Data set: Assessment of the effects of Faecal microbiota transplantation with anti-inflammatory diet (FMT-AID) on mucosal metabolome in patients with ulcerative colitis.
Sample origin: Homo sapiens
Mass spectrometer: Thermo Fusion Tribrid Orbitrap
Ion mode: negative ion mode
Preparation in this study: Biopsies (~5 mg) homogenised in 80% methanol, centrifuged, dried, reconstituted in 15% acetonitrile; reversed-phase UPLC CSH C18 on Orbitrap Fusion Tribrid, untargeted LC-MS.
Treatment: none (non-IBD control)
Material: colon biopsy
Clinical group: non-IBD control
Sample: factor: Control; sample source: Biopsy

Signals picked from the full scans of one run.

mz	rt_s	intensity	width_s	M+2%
114.9897	136	1.1e4	30	-
150.0182	136	9.3e3	9	-
160.0696	136	8.4e3	48	-
249.0032	136	7.3e3	7	-
347.0528	136	6.6e3	25	-
147.0662	138	1.7e4	30	-
372.1050	138	1.7e4	34	-
280.9842	138	1.4e4	14	-
395.0959	138	1.3e4	23	-
236.0038	138	1.2e4	16	-
248.0777	138	6.1e3	37	-
162.0488	138	6.0e3	16	-
448.0770	139	2.9e4	48	-
204.9667	139	1.3e4	121	-
197.0317	139	1.1e4	48	-
449.0264	139	9.9e3	43	-
144.0301	139	7.2e3	32	-
204.0337	139	6.4e3	11	-
418.0970	141	4.8e4	46	-
278.0182	141	8.1e3	32	-
276.0178	141	8.0e3	23	-
342.1057	141	7.1e3	12	-
162.8933	143	1.8e4	229	-
321.0154	143	1.5e4	35	-
326.9718	143	9.8e3	39	-
181.9376	143	9.3e3	43	-
238.8915	143	7.5e3	28	-
234.9774	143	7.1e3	20	-
175.0247	145	6.6e4	14	-
364.0569	145	1.2e4	46	-
166.0145	145	1.0e4	96	-
278.8801	145	7.8e3	11	-
171.0274	147	8.4e4	23	-
248.0542	147	3.7e4	16	-
266.0898	147	1.7e4	35	-
297.9451	147	1.1e4	23	-
300.9856	147	8.8e3	20	-
259.9339	147	8.2e3	32	-
356.1213	147	7.4e3	16	-
239.0149	147	7.0e3	11	-
189.0404	148	7.0e4	16	-
247.9626	148	5.6e4	23	-
90.9939	148	3.5e4	16	-
232.9981	148	3.3e4	21	-
88.0403	148	3.3e4	21	-
180.0666	148	2.9e4	14	-
198.0384	148	2.1e4	18	-
89.0260	148	1.8e4	11	-
202.9653	148	1.8e4	20	-
185.9626	148	1.6e4	25	-
347.1099	148	1.2e4	27	-
316.0414	148	9.4e3	9	-
386.0335	148	7.2e3	16	-
383.0846	148	7.1e3	12	-
102.9330	148	6.8e3	28	-
155.0712	148	6.8e3	46	-
112.0039	148	5.8e3	16	-
197.9402	148	5.3e3	14	-
129.9756	150	3.7e4	62	-
191.9463	150	2.8e4	57	-
554.1235	150	1.7e4	20	-
110.0246	150	1.2e4	423	-
352.0513	150	1.1e4	39	-
267.0647	150	1.1e4	14	-
470.0587	150	9.5e3	43	-
100.0038	150	9.0e3	119	-
103.9200	150	8.4e3	18	-
540.0540	150	8.0e3	44	-
460.0184	150	7.7e3	64	-
170.9414	150	6.8e3	85	-
139.0035	150	6.3e3	21	-
77.0128	150	6.2e3	12	-
374.1207	152	2.0e4	12	-
173.0067	152	1.7e4	103	-
203.9364	152	7.3e3	30	-
88.9879	154	7.9e4	110	-
360.9983	154	7.4e4	21	-
333.0941	154	5.0e4	20	-
91.0129	154	3.7e4	7	-
357.0553	154	3.3e4	16	-
511.1433	154	3.3e4	14	-
379.0373	154	2.7e4	18	-
342.9876	154	1.2e4	25	-
90.7729	154	8.9e3	20	-
91.2350	154	8.6e3	27	-
244.0595	154	8.4e3	18	-
331.0785	154	7.6e3	11	-
149.0454	154	6.4e3	37	-
387.9849	155	3.4e4	28	-
319.0784	155	3.1e4	14	-
341.0389	155	3.0e4	18	-
302.0455	155	2.4e4	18	-
146.9231	155	1.9e4	7	-
307.0553	155	1.2e4	20	-
591.1098	155	1.1e4	21	-
200.0564	155	1.0e4	44	-
455.9724	155	9.7e3	25	-
243.0697	155	9.4e3	7	-
437.9673	155	8.6e3	11	-
290.0650	155	8.5e3	12	-
95.0249	155	8.2e3	348	-
167.0349	155	5.9e3	12	-
275.0101	157	1.9e4	50	-
96.9614	157	1.4e4	16	-
118.9984	157	1.3e4	122	-
446.9651	157	6.7e3	32	-
182.0458	157	6.4e3	35	-
75.0013	157	5.9e3	39	-
89.0337	159	1.9e4	51	-
112.0232	159	7.6e3	55	-
75.0158	159	7.0e3	21	-
197.0819	159	5.1e3	34	-
91.0129	161	4.2e4	16	-
252.9164	161	9.3e3	62	-
202.0722	161	8.0e3	16	-
174.0019	161	7.9e3	35	-
430.0384	161	7.3e3	51	-
196.8852	163	1.7e4	165	-
422.0876	163	1.3e4	39	-
161.8939	163	8.5e3	106	-
163.0611	163	8.0e3	25	-
232.9148	163	7.4e3	18	-
466.9892	163	6.0e3	12	-
119.9074	163	5.7e3	23	-
133.9234	163	5.0e3	18	-
352.8538	164	1.3e4	112	-
662.1023	164	9.4e3	37	-
106.0225	164	7.8e3	37	-
402.0112	164	6.1e3	20	-
198.9364	166	5.3e4	114	-
179.9362	166	1.7e4	115	-
163.8973	166	1.2e4	28	-
203.9363	166	8.4e3	28	-
196.9411	166	7.7e3	46	-
240.9029	166	6.9e3	64	-
201.9061	166	6.9e3	67	-
359.8712	166	6.5e3	62	-
265.8511	166	5.7e3	18	-
72.9929	168	5.2e4	124	-
146.9232	168	2.4e4	55	-
267.0649	168	1.3e4	20	-
258.9162	168	1.2e4	105	-
102.9486	168	7.9e3	25	-
102.9331	168	7.6e3	23	-
228.9603	168	7.0e3	30	-
268.8685	168	6.3e3	27	-
144.0301	168	5.7e3	19	-
142.9961	170	2.5e4	117	-
320.0923	170	9.9e3	25	-
322.8870	170	7.2e3	16	-
190.9284	171	5.5e4	114	-
243.9470	171	6.8e3	20	-
112.9875	171	6.8e3	62	-
197.9402	171	6.3e3	16	-
183.0662	171	5.8e3	25	-
417.9525	171	5.5e3	11	-
387.0230	173	3.5e4	37	-
267.0822	173	1.9e4	39	-
267.1219	173	1.1e4	35	-
159.0105	173	1.1e4	73	-
267.0845	173	8.1e3	21	-
350.0720	175	4.1e4	32	-
91.0136	175	3.0e4	14	-
380.0519	175	2.0e4	46	-
222.9895	175	1.3e4	9	-
479.9836	175	1.2e4	27	-
248.9189	175	9.7e3	87	-
415.0043	175	9.5e3	18	-
402.0346	175	8.0e3	34	-
162.0488	175	7.5e3	59	-
114.0559	175	6.9e3	12	-
237.9078	175	6.7e3	12	-
370.0253	175	5.5e3	23	-
365.0410	177	8.5e4	43	-
403.0486	177	4.1e4	32	-
268.0711	177	4.0e4	41	-
303.0836	177	3.2e4	28	-
385.0096	177	2.2e4	23	-
267.0651	177	2.0e4	16	-
89.0150	177	1.8e4	35	-
371.1210	177	1.7e4	9	-
615.1211	177	1.2e4	41	-
461.9783	177	1.1e4	41	-
357.1053	177	1.1e4	37	-
455.0106	177	9.9e3	30	-
267.1239	177	9.6e3	19	-
75.0096	177	9.1e3	20	-
471.0359	177	8.7e3	34	-
550.1656	177	8.5e3	18	-
406.9915	177	8.2e3	35	-
168.0301	177	6.1e3	25	-
286.9086	177	5.9e3	19	-
172.9578	177	5.2e3	16	-
303.0504	178	9.1e4	30	36
411.9961	178	5.2e4	32	-
397.0316	178	5.0e4	37	-
535.1545	178	3.9e4	16	-
328.0901	178	3.2e4	30	-
365.0505	178	2.2e4	44	-
313.0792	178	1.8e4	18	-
